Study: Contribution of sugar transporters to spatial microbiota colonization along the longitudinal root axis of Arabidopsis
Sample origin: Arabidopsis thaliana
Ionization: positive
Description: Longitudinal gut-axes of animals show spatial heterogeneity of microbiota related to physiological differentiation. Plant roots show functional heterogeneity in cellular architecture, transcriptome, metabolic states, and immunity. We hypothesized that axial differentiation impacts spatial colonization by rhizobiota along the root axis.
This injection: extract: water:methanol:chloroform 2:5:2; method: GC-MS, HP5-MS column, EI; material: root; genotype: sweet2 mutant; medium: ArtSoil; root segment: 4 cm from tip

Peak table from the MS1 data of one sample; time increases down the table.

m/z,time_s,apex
160.1,506,4.6e3
102.0,506,3.7e3
89.0,506,3.1e3
173.1,506,1.8e3
142.0,506,1.8e3
100.1,507,2.8e3
113.1,507,8.3e3
98.1,507,4.0e3
140.1,507,3.4e3
198.1,507,1.3e3
70.1,507,1.0e4
141.1,507,9.6e3
155.1,507,7.9e3
97.0,507,4.7e3
83.1,507,4.1e3
112.1,507,3.1e3
146.1,507,2.6e3
154.1,507,2.4e3
96.0,507,2.3e3
132.1,508,1.0e4
111.0,508,2.4e3
183.1,508,1.8e3
129.0,508,7.1e3
67.0,508,3.0e3
61.0,508,2.1e3
109.0,508,1.2e3
145.0,508,4.4e3
173.0,508,1.5e3
135.9,509,1.4e3
228.0,509,9.9e3
125.0,509,2.9e3
195.0,510,1.2e3
95.0,510,1.4e3
171.1,510,4.5e3
211.0,510,3.0e3
205.0,510,1.8e3
186.0,511,1.6e3
164.9,512,1.3e3
67.1,512,1.5e3
115.0,514,2.8e3
